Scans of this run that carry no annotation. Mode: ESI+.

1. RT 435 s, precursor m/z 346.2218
301.175 / 999, 112.996 / 685, 329.216 / 139, 200.055 / 136, 328.319 / 102, 292.296 / 99, 288.000 / 80, 171.945 / 52, 264.242 / 47, 163.066 / 40, 283.262 / 30, 287.090 / 25, 256.035 / 23, 311.209 / 21, 303.211 / 21

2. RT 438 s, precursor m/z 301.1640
283.190 / 999, 256.241 / 824, 240.214 / 206, 255.254 / 189, 284.277 / 178, 180.983 / 112, 259.134 / 108, 178.018 / 103, 173.187 / 100, 199.109 / 94, 243.104 / 90, 192.032 / 86, 237.107 / 86, 273.109 / 79, 264.990 / 76, 211.110 / 74, 136.141 / 73, 123.097 / 67, 179.175 / 66, 149.996 / 65, 201.030 / 61, 242.279 / 58, 97.087 / 53, 231.002 / 33, 198.206 / 31, 193.188 / 29, 175.104 / 29, 160.955 / 25

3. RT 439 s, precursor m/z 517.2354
482.099 / 999, 500.146 / 610, 499.263 / 353, 225.015 / 291, 221.116 / 62, 459.336 / 61, 457.291 / 59, 472.344 / 59, 481.106 / 57, 485.165 / 51, 275.105 / 49, 376.216 / 39, 483.037 / 38, 345.307 / 36, 398.965 / 35, 397.200 / 32, 361.152 / 31, 454.338 / 30, 292.755 / 30, 432.934 / 29, 441.299 / 25, 346.316 / 23, 436.148 / 22, 436.869 / 22, 333.246 / 21, 429.293 / 21, 375.271 / 20

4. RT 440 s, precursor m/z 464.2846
446.293 / 999, 447.267 / 591, 419.319 / 247, 113.044 / 88, 429.368 / 87, 432.240 / 82, 406.289 / 76, 404.195 / 73, 171.096 / 68, 445.248 / 65, 455.790 / 54, 414.234 / 53, 401.137 / 48, 420.343 / 46, 99.118 / 46, 365.360 / 42, 417.355 / 40, 257.093 / 40, 244.132 / 37, 157.056 / 36, 348.997 / 36, 357.961 / 36, 350.177 / 36, 428.353 / 33, 383.261 / 32, 97.093 / 32, 366.353 / 32, 345.322 / 31

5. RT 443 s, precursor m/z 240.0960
222.021 / 999, 208.993 / 315, 221.020 / 157, 223.038 / 61, 208.115 / 43, 181.070 / 32

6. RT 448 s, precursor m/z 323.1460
305.070 / 999, 306.123 / 358, 291.150 / 129, 251.093 / 109, 288.277 / 100, 235.011 / 69, 277.103 / 59, 292.139 / 56, 263.033 / 53, 210.802 / 51, 292.836 / 48, 225.136 / 34, 207.134 / 34, 224.261 / 29, 149.039 / 26, 209.057 / 25, 222.117 / 24, 295.240 / 24, 150.126 / 23, 282.194 / 21, 257.180 / 20

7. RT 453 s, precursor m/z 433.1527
320.915 / 999, 377.070 / 682, 322.871 / 491, 279.068 / 221, 415.243 / 165, 245.005 / 91, 223.007 / 90, 215.081 / 87, 318.980 / 82, 210.897 / 72, 335.219 / 69, 208.916 / 54, 416.290 / 27, 397.191 / 26, 159.095 / 22

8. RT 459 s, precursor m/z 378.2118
249.115 / 999, 251.112 / 669, 223.100 / 352, 224.103 / 322, 206.072 / 293, 207.078 / 260, 295.138 / 247, 222.085 / 213, 170.098 / 183, 127.013 / 177, 181.057 / 149, 166.042 / 147, 236.082 / 139, 130.072 / 136, 234.087 / 134, 195.001 / 132, 371.185 / 123

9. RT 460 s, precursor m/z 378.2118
360.185 / 999, 249.105 / 597, 361.244 / 567, 333.140 / 417, 251.103 / 348, 346.430 / 195, 223.070 / 193, 250.189 / 168, 224.106 / 116, 318.255 / 102, 240.197 / 101, 293.043 / 96, 264.122 / 93, 332.119 / 90, 343.283 / 88, 97.109 / 88, 315.287 / 77, 266.036 / 71, 342.107 / 71, 280.073 / 69, 320.106 / 67, 316.354 / 63, 203.168 / 60, 180.197 / 58, 157.190 / 57, 261.272 / 50, 255.084 / 50, 297.048 / 50

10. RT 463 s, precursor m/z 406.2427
343.211 / 999, 389.291 / 908, 361.250 / 848, 388.186 / 459, 323.114 / 405, 276.221 / 385, 322.276 / 113, 187.099 / 88, 199.120 / 75, 207.973 / 69, 219.160 / 58, 346.359 / 53, 374.252 / 44, 201.230 / 42, 321.330 / 38, 348.114 / 36, 371.226 / 35, 334.356 / 34, 206.065 / 32, 182.197 / 32, 207.219 / 32, 390.177 / 27, 370.172 / 27, 155.082 / 25, 311.226 / 24, 348.941 / 24, 325.273 / 24, 209.039 / 23

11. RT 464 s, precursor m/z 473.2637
455.299 / 999, 456.276 / 491, 473.268 / 413, 415.154 / 157, 427.322 / 151, 441.068 / 133, 362.181 / 130, 233.063 / 128, 438.431 / 107, 388.329 / 100, 310.039 / 82, 409.233 / 81, 437.271 / 78, 360.147 / 74, 410.485 / 69, 357.129 / 65, 399.879 / 64, 416.067 / 64, 266.130 / 62, 319.281 / 61, 417.301 / 57, 223.098 / 56, 361.157 / 53, 314.369 / 52, 343.096 / 51, 354.828 / 50, 327.060 / 45, 464.295 / 43

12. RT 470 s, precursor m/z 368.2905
332.219 / 999, 191.041 / 138, 199.990 / 120, 327.078 / 116, 194.112 / 115, 185.858 / 96, 109.101 / 94, 288.124 / 94, 330.945 / 85, 357.790 / 82, 109.089 / 80, 260.193 / 77, 285.278 / 74, 315.378 / 68

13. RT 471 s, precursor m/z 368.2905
350.157 / 999, 351.243 / 767, 323.196 / 461, 310.178 / 383, 332.153 / 329, 305.109 / 269, 333.180 / 172, 309.170 / 171, 327.157 / 124, 308.367 / 117, 222.108 / 102, 337.318 / 99, 359.317 / 99, 292.204 / 96, 294.236 / 86, 334.308 / 85, 282.946 / 78, 163.068 / 77, 252.195 / 76, 254.070 / 71, 312.272 / 71, 180.055 / 71, 339.209 / 60, 336.327 / 58, 341.054 / 58, 330.247 / 56, 210.068 / 54, 232.133 / 53

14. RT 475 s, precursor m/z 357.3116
312.228 / 999, 172.117 / 447, 294.318 / 385, 339.282 / 304, 212.206 / 252, 214.125 / 184, 245.201 / 183, 196.135 / 139, 340.259 / 105, 313.126 / 90, 277.268 / 73, 276.269 / 67, 185.180 / 64, 115.101 / 60, 182.125 / 53, 217.068 / 49, 259.285 / 48, 155.111 / 40, 296.161 / 40, 292.232 / 38, 204.123 / 38, 341.037 / 37, 193.170 / 37, 195.225 / 36, 311.113 / 36, 298.177 / 34, 171.182 / 32, 315.255 / 30

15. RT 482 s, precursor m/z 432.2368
98.984 / 999, 387.193 / 314, 210.950 / 251, 331.130 / 244, 208.953 / 200, 216.123 / 106, 218.129 / 65, 217.126 / 64, 244.998 / 56, 377.091 / 53, 320.920 / 39, 212.946 / 35, 322.915 / 32, 147.117 / 28, 123.116 / 27, 321.029 / 23

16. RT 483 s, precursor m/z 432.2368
320.940 / 999, 377.009 / 855, 322.879 / 528, 387.145 / 447, 279.072 / 410, 321.934 / 271, 414.311 / 166, 415.239 / 162, 244.916 / 137, 320.058 / 132, 217.095 / 108, 216.094 / 99, 218.184 / 96, 319.022 / 93, 223.015 / 74, 210.987 / 72, 215.090 / 54, 208.976 / 53, 261.067 / 52, 312.893 / 48, 335.152 / 34, 386.359 / 29, 235.011 / 27, 205.099 / 23, 248.015 / 23, 227.103 / 20

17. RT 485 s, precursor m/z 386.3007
368.170 / 999, 323.237 / 903, 350.224 / 759, 341.348 / 686, 386.303 / 589, 369.247 / 405, 328.169 / 389, 300.353 / 280, 187.126 / 269, 327.372 / 218, 303.970 / 198, 217.966 / 173, 294.255 / 170, 351.286 / 165, 301.019 / 156, 263.320 / 154, 297.348 / 146, 310.045 / 145, 178.147 / 144, 109.027 / 136, 341.950 / 134, 110.963 / 129, 354.370 / 125, 194.057 / 121, 196.111 / 99, 314.336 / 96, 174.097 / 93, 246.161 / 89

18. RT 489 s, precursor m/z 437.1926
419.250 / 999, 324.943 / 810, 322.837 / 610, 402.361 / 265, 392.298 / 262, 428.386 / 242, 377.362 / 179, 420.346 / 172, 278.998 / 134, 349.135 / 122, 335.814 / 111, 373.447 / 106, 391.266 / 101, 379.030 / 101, 246.957 / 83, 384.791 / 82, 236.121 / 74, 401.172 / 74, 203.166 / 66, 326.965 / 64, 237.007 / 62, 392.916 / 59, 191.062 / 59, 371.363 / 58, 225.151 / 54, 235.044 / 52, 406.140 / 52, 154.942 / 51

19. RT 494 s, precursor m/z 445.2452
427.148 / 999, 429.065 / 878, 428.258 / 259, 409.185 / 252, 205.974 / 230, 436.907 / 104, 401.037 / 97, 386.328 / 95, 399.127 / 86, 389.164 / 82, 382.206 / 80, 303.123 / 71, 235.087 / 66, 360.132 / 56, 413.222 / 55, 436.178 / 54, 253.029 / 53, 317.108 / 50, 333.031 / 50, 338.303 / 50, 305.174 / 46, 271.200 / 46, 300.814 / 43, 221.931 / 42, 384.466 / 41, 410.308 / 41, 290.138 / 41, 328.216 / 39

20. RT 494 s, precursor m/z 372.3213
334.235 / 999, 336.251 / 310, 208.130 / 155, 129.054 / 113, 111.044 / 102, 220.130 / 100, 316.225 / 61, 112.048 / 58, 194.115 / 57, 234.147 / 41, 354.207 / 40, 327.075 / 39, 354.242 / 37, 313.197 / 32, 273.705 / 32, 258.026 / 29, 229.256 / 28, 150.893 / 28

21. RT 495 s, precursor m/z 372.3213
334.193 / 999, 327.163 / 657, 354.231 / 453, 356.141 / 428, 260.247 / 396, 336.204 / 335, 309.330 / 221, 259.166 / 155, 355.245 / 134, 242.122 / 117, 129.043 / 104, 130.059 / 100, 146.986 / 88, 312.142 / 72, 116.035 / 70, 208.127 / 69, 241.238 / 62, 328.055 / 58, 220.053 / 55, 290.156 / 51, 283.182 / 50, 178.098 / 45, 148.072 / 43, 330.074 / 39, 287.148 / 39, 314.223 / 39, 221.151 / 35, 249.082 / 34

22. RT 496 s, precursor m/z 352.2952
334.244 / 999, 335.361 / 277, 352.297 / 204, 238.109 / 191, 275.118 / 129, 316.217 / 116, 307.185 / 96, 324.262 / 77, 194.196 / 71, 221.014 / 68, 294.294 / 62, 224.123 / 58, 289.272 / 57, 235.192 / 56, 251.290 / 54, 293.336 / 54, 296.212 / 51, 277.227 / 43, 247.109 / 43, 320.300 / 42, 231.275 / 41, 285.943 / 41, 130.070 / 40, 270.223 / 39, 271.285 / 38, 309.071 / 35, 252.265 / 35, 308.139 / 32

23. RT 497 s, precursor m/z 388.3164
332.134 / 999, 331.130 / 294, 352.246 / 78, 175.015 / 48, 261.220 / 40, 275.067 / 37, 232.081 / 35, 276.071 / 32, 278.248 / 30, 242.002 / 29, 279.231 / 27, 176.019 / 24, 163.076 / 22

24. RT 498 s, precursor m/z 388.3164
332.079 / 999, 343.174 / 706, 296.200 / 397, 278.198 / 345, 331.065 / 264, 370.257 / 77, 352.205 / 58, 371.244 / 57, 325.151 / 45, 294.280 / 38, 330.206 / 30, 163.004 / 28, 342.238 / 25, 344.194 / 23

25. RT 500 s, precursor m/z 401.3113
383.260 / 999, 236.168 / 347, 355.166 / 202, 341.078 / 191, 365.310 / 165, 356.357 / 158, 195.105 / 157, 301.056 / 136, 291.327 / 119, 338.208 / 112, 316.114 / 103, 384.454 / 102, 369.348 / 91, 233.087 / 78, 268.157 / 67, 264.170 / 67, 253.105 / 62, 311.233 / 61, 329.275 / 58, 250.124 / 55, 297.277 / 53, 300.326 / 53, 257.110 / 52, 313.152 / 51, 363.280 / 50, 255.131 / 48, 323.182 / 47, 235.210 / 47

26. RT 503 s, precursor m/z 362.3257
317.203 / 999, 344.143 / 489, 345.159 / 408, 316.364 / 148, 299.212 / 118, 232.155 / 104, 330.172 / 103, 327.143 / 84, 305.802 / 76, 318.159 / 75, 259.107 / 72, 260.199 / 63, 293.300 / 62, 302.075 / 61, 171.112 / 58, 285.048 / 57, 270.190 / 56, 176.164 / 54, 247.033 / 53, 286.193 / 52, 326.207 / 50, 243.115 / 50, 263.164 / 49, 258.140 / 45, 211.773 / 41, 346.196 / 35, 113.133 / 35, 300.032 / 34

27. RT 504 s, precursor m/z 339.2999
321.231 / 999, 307.295 / 895, 304.157 / 509, 322.238 / 494, 294.223 / 486, 276.164 / 454, 183.127 / 240, 168.191 / 214, 267.040 / 197, 154.204 / 190, 275.053 / 159, 178.113 / 142, 279.145 / 137, 258.205 / 136, 291.112 / 130, 292.031 / 127, 238.172 / 125, 303.289 / 124, 225.137 / 124, 293.222 / 114, 170.013 / 98, 295.176 / 98, 289.172 / 94, 199.201 / 77, 227.238 / 76, 254.065 / 76, 111.133 / 66, 273.279 / 66

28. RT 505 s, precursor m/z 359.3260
314.269 / 999, 341.102 / 578, 296.145 / 302, 342.126 / 109, 278.199 / 77, 286.988 / 76, 327.125 / 69, 331.140 / 59, 274.072 / 56, 240.253 / 49, 275.901 / 47, 323.099 / 46, 323.995 / 46, 285.202 / 42, 313.338 / 41, 204.183 / 41, 261.178 / 40, 269.327 / 39, 203.122 / 35, 191.006 / 34, 296.858 / 32, 270.844 / 31, 277.149 / 31, 301.277 / 30, 262.032 / 30, 309.248 / 29, 343.037 / 27, 216.272 / 27

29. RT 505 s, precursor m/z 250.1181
241.987 / 999, 144.927 / 379, 223.977 / 357, 232.168 / 333, 153.070 / 254, 206.073 / 241, 233.035 / 230, 164.920 / 197, 232.075 / 186, 170.056 / 136, 128.041 / 86, 181.899 / 86, 92.954 / 75

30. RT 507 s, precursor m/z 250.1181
232.006 / 999, 170.076 / 403, 206.009 / 268, 208.121 / 185, 204.171 / 177, 222.216 / 131, 122.034 / 95, 152.009 / 95, 123.005 / 93, 106.106 / 82, 142.124 / 80, 190.084 / 76, 222.981 / 75, 154.095 / 63, 111.082 / 60, 172.149 / 55, 131.134 / 37

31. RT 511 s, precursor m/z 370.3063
334.180 / 999, 220.060 / 139, 352.214 / 104, 325.320 / 100, 335.238 / 49, 353.151 / 49, 312.183 / 40, 294.109 / 38, 328.141 / 37, 316.204 / 34, 310.317 / 34, 194.075 / 30, 208.120 / 29, 338.249 / 24

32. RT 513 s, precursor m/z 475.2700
457.283 / 999, 458.270 / 386, 439.488 / 198, 414.848 / 143, 412.166 / 143, 390.072 / 136, 233.053 / 122, 430.360 / 106, 338.794 / 103, 387.328 / 82, 355.092 / 81, 195.093 / 74, 429.453 / 74, 249.028 / 69, 440.480 / 62, 293.360 / 57, 223.035 / 56, 390.879 / 55, 346.043 / 52, 417.219 / 50, 361.335 / 49, 303.120 / 48, 443.465 / 47, 234.001 / 46, 208.100 / 45, 305.157 / 44, 354.221 / 42, 335.314 / 39

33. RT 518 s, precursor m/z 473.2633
455.345 / 999, 456.366 / 517, 454.524 / 107, 438.263 / 105, 437.331 / 104, 414.703 / 94, 415.461 / 82, 409.436 / 81, 235.084 / 67, 338.253 / 63, 428.375 / 59, 417.202 / 59, 429.265 / 55, 271.133 / 52, 421.384 / 51, 320.164 / 47, 395.236 / 45, 410.334 / 44, 413.003 / 42, 372.102 / 41, 363.337 / 41, 249.087 / 41, 441.268 / 40, 384.192 / 38, 447.391 / 38, 387.232 / 34, 257.176 / 31, 178.000 / 31

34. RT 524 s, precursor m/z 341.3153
258.045 / 999, 206.073 / 232, 323.109 / 161, 128.954 / 90, 179.062 / 67, 324.987 / 67, 170.097 / 52, 259.048 / 51, 324.092 / 51, 287.132 / 50, 109.101 / 35, 95.086 / 34, 97.101 / 30, 170.912 / 24, 233.083 / 23, 240.033 / 22, 135.061 / 20, 149.836 / 20

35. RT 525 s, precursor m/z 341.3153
323.250 / 999, 258.069 / 624, 269.125 / 120, 313.303 / 101, 170.062 / 98, 281.233 / 90, 297.211 / 89, 278.309 / 77, 309.192 / 76, 158.112 / 73, 253.146 / 57, 212.163 / 47, 201.223 / 46, 287.264 / 44, 267.192 / 42, 206.087 / 40, 256.848 / 39, 295.795 / 35, 283.248 / 34, 284.161 / 34, 326.076 / 32, 286.334 / 31, 240.086 / 25, 233.185 / 24, 137.033 / 23, 285.181 / 23, 208.133 / 21, 155.033 / 21

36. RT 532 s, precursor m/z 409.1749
391.237 / 999, 374.256 / 290, 392.420 / 156, 390.201 / 142, 357.769 / 99, 377.188 / 95, 373.333 / 80, 335.190 / 70, 353.107 / 67, 356.343 / 62, 348.678 / 56, 279.120 / 52, 275.071 / 51, 293.178 / 45, 230.010 / 43, 265.069 / 42, 224.160 / 41, 284.083 / 39, 393.184 / 39, 336.973 / 37, 251.020 / 35, 379.313 / 34, 350.760 / 33, 125.111 / 28, 296.161 / 27, 342.382 / 27, 339.677 / 26, 264.136 / 26

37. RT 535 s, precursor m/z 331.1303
275.001 / 999, 174.935 / 716, 230.995 / 425, 226.988 / 117, 83.072 / 79, 181.020 / 73, 312.969 / 73, 101.092 / 24

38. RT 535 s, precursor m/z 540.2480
439.128 / 999, 369.183 / 921, 495.191 / 701, 313.120 / 619, 181.026 / 388, 283.110 / 203, 195.042 / 195, 179.047 / 136, 127.016 / 117, 227.047 / 81, 209.057 / 78, 383.066 / 60, 175.015 / 43, 257.057 / 38, 147.117 / 27, 339.173 / 26, 165.032 / 24, 239.046 / 24, 231.079 / 23

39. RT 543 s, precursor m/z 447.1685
391.070 / 999, 430.285 / 930, 429.180 / 298, 289.124 / 112, 413.372 / 98, 349.259 / 97, 431.210 / 80, 141.106 / 61, 412.364 / 55, 332.196 / 53, 333.307 / 29, 395.324 / 28, 415.371 / 28, 316.339 / 27, 85.113 / 25, 217.109 / 22, 386.995 / 21, 318.218 / 21, 307.230 / 20

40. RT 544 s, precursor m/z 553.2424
495.325 / 999, 535.431 / 405, 536.370 / 198, 508.874 / 177, 493.283 / 176, 494.680 / 146, 545.042 / 137, 467.896 / 122, 294.193 / 118, 505.303 / 105, 412.311 / 103, 477.393 / 96, 372.216 / 87, 323.258 / 83, 509.825 / 82, 521.368 / 76, 224.126 / 74, 472.032 / 62, 446.195 / 61, 463.531 / 60, 480.382 / 54, 526.332 / 53, 265.076 / 53, 490.363 / 51, 276.339 / 49, 517.183 / 46, 522.541 / 43, 373.156 / 43

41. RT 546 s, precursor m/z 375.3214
330.242 / 999, 172.115 / 876, 357.251 / 774, 315.166 / 271, 358.134 / 259, 155.200 / 226, 270.282 / 122, 265.048 / 111, 170.181 / 87, 329.355 / 76, 291.238 / 72, 339.169 / 67, 233.125 / 63, 333.173 / 61, 210.062 / 56, 198.165 / 50, 292.221 / 50, 235.024 / 50, 272.225 / 50, 245.081 / 47, 275.189 / 47, 185.103 / 45, 305.167 / 40, 328.274 / 39, 312.945 / 37, 260.160 / 37, 343.111 / 37, 204.224 / 37

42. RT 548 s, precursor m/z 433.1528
388.151 / 999, 377.036 / 663, 320.956 / 367, 279.040 / 207, 397.277 / 168, 387.168 / 148, 433.159 / 148, 415.252 / 114, 322.855 / 99, 244.942 / 90, 335.121 / 83, 379.230 / 76, 223.033 / 75, 215.086 / 71, 271.184 / 29, 159.023 / 23

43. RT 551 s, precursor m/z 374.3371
374.342 / 999, 255.231 / 217, 336.251 / 125, 357.179 / 110, 128.953 / 92, 206.074 / 79, 119.086 / 77, 282.281 / 76, 356.197 / 63, 208.069 / 62, 291.131 / 57, 181.059 / 53, 106.852 / 47, 121.100 / 45, 128.056 / 45, 316.217 / 44, 207.075 / 43, 111.918 / 42, 133.176 / 41, 96.135 / 40, 94.132 / 39, 343.418 / 37, 347.179 / 35

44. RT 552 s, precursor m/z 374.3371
356.181 / 999, 357.139 / 356, 311.216 / 306, 255.204 / 255, 329.263 / 241, 357.902 / 141, 318.311 / 136, 233.230 / 134, 193.071 / 119, 289.128 / 118, 283.212 / 107, 290.218 / 105, 338.268 / 103, 342.333 / 92, 314.219 / 90, 328.053 / 88, 294.238 / 77, 293.347 / 77, 202.994 / 74, 181.067 / 72, 224.177 / 70, 247.183 / 65, 257.261 / 65, 175.139 / 64, 336.205 / 61, 168.022 / 59, 164.099 / 55, 234.219 / 53

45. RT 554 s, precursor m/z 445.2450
427.220 / 999, 429.174 / 897, 428.489 / 514, 360.207 / 377, 400.270 / 346, 399.166 / 244, 385.184 / 236, 409.263 / 169, 289.124 / 146, 389.165 / 127, 387.147 / 107, 231.092 / 104, 342.039 / 98, 413.351 / 97, 426.447 / 95, 383.439 / 80, 337.157 / 76, 357.121 / 72, 232.973 / 71, 146.189 / 67, 384.405 / 67, 315.968 / 64, 304.063 / 62, 341.063 / 61, 332.875 / 57, 177.143 / 57, 271.219 / 57, 319.190 / 54

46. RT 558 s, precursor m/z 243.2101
173.101 / 999, 187.145 / 647, 201.179 / 410, 161.078 / 400, 147.084 / 367, 145.038 / 290, 131.044 / 259, 159.096 / 246, 175.179 / 193, 215.186 / 180, 121.100 / 134, 135.087 / 118, 225.182 / 109, 149.113 / 86, 185.041 / 70, 119.058 / 69, 163.083 / 59, 133.078 / 52, 188.028 / 43, 183.187 / 39, 93.100 / 32, 95.087 / 30, 109.138 / 24, 211.035 / 24, 115.054 / 21, 177.127 / 20

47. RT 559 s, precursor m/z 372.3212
336.263 / 999, 356.082 / 943, 327.239 / 902, 354.215 / 630, 355.014 / 322, 146.988 / 282, 312.230 / 242, 296.197 / 230, 260.233 / 220, 340.234 / 219, 279.132 / 164, 193.977 / 150, 337.152 / 145, 241.161 / 121, 224.120 / 119, 356.953 / 109, 259.160 / 98, 244.117 / 96, 288.099 / 95, 313.107 / 90, 180.179 / 89, 330.105 / 89, 210.173 / 86, 277.927 / 82, 170.017 / 80, 295.239 / 80, 222.165 / 79, 301.034 / 69

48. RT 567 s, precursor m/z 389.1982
333.135 / 999, 175.015 / 398, 176.019 / 304, 332.133 / 293, 177.020 / 289, 277.073 / 201, 233.083 / 129, 276.071 / 104, 232.081 / 92, 389.197 / 72, 231.077 / 67, 101.060 / 61, 229.053 / 33, 275.067 / 33, 331.130 / 32, 228.049 / 31, 371.190 / 25

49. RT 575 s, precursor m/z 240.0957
222.008 / 999, 208.992 / 200, 223.032 / 103, 181.030 / 36, 204.876 / 32, 194.990 / 30, 221.123 / 25, 194.028 / 24

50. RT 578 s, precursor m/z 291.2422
274.157 / 999, 205.995 / 619, 208.072 / 383, 273.233 / 317, 159.106 / 159, 170.151 / 128, 217.193 / 94, 245.200 / 90, 204.130 / 67, 256.209 / 65, 263.303 / 58, 151.136 / 58, 249.223 / 52, 179.061 / 47, 242.234 / 46, 152.140 / 42, 247.215 / 41, 221.170 / 40, 193.150 / 35, 232.188 / 30, 189.048 / 30, 264.310 / 29, 177.149 / 29, 231.198 / 26, 235.151 / 26, 137.038 / 25, 275.211 / 25

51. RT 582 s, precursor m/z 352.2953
335.285 / 999, 334.297 / 717, 210.133 / 420, 316.269 / 409, 296.208 / 332, 282.199 / 251, 320.201 / 240, 292.216 / 198, 294.318 / 194, 289.176 / 169, 307.275 / 167, 278.128 / 155, 166.138 / 114, 267.992 / 96, 224.030 / 75, 198.169 / 73, 317.726 / 73, 270.233 / 71, 274.936 / 71, 190.990 / 65, 222.079 / 61, 350.190 / 60, 266.935 / 58, 124.089 / 51, 235.013 / 48, 148.160 / 42, 249.196 / 40, 118.079 / 36

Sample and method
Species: Mus musculus
MS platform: LTQ Orbitrap Velos
Study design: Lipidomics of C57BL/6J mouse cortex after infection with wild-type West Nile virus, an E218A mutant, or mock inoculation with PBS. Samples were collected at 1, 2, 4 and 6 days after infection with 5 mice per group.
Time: 2 days
Strain: C57BL/6J
Extract: MPLEx chloroform/methanol, lipid phase
Method: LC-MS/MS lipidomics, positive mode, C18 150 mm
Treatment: West Nile virus E218A mutant
Material: brain cortex
Project: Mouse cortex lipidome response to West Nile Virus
